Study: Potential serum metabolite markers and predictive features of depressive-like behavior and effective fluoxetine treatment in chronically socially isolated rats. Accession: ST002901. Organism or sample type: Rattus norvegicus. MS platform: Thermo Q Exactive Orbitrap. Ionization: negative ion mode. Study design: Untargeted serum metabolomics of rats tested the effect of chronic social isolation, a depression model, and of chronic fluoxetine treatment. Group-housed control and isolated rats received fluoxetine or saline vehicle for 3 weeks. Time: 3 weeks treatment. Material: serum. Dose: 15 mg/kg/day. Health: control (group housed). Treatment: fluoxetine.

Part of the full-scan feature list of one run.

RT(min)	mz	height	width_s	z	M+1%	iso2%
5.81	236.971	7.0e4	17	-	-	-
5.81	153.020	6.6e4	17	-	-	-
5.81	89.033	5.2e4	33	-	-	-
5.81	663.284	3.9e4	14	-	-	-
5.81	166.015	3.7e4	63	-	-	-
5.81	364.098	3.5e4	17	-	-	-
5.81	807.431	3.4e4	13	-	-	-
5.81	311.077	3.4e4	13	-	-	-
5.81	629.299	3.3e4	17	-	-	-
5.81	263.023	2.4e4	13	-	-	-
5.81	164.073	2.3e4	20	-	-	-
5.81	318.065	1.7e4	17	-	-	-
5.81	121.040	1.2e4	37	-	-	-
5.81	145.925	1.2e4	69	-	-	-
5.81	156.068	1.0e4	23	-	-	-
5.87	389.120	3.8e5	17	1	19	4
5.87	282.135	2.1e5	17	1	15	-
5.87	336.152	1.9e5	17	-	-	-
5.87	73.030	1.9e5	43	-	-	-
5.87	653.257	1.5e5	14	-	-	-
5.87	502.157	9.8e4	17	1	21	-
5.87	276.018	9.0e4	20	-	-	-
5.87	432.151	6.7e4	17	-	-	-
5.87	144.083	6.1e4	17	-	-	-
5.87	411.102	3.8e4	17	-	-	-
5.87	399.148	3.6e4	20	-	-	-
5.87	364.017	3.3e4	23	-	-	-
5.87	200.998	2.7e4	27	-	-	-
5.87	126.021	2.3e4	106	-	-	-
5.87	291.159	2.0e4	14	-	-	-
5.87	189.089	1.8e4	33	-	-	-
5.87	121.006	1.4e4	132	-	-	-
5.87	466.204	1.2e4	27	-	-	-
5.87	68.014	1.1e4	47	-	-	-
5.93	112.987	5.3e5	17	-	-	-
5.93	117.021	5.1e5	43	-	-	-
5.93	203.038	3.3e5	60	1	8	-
5.93	142.052	3.0e5	27	1	7	-
5.93	133.015	3.0e5	14	-	-	-
5.93	202.041	8.6e4	57	-	-	-
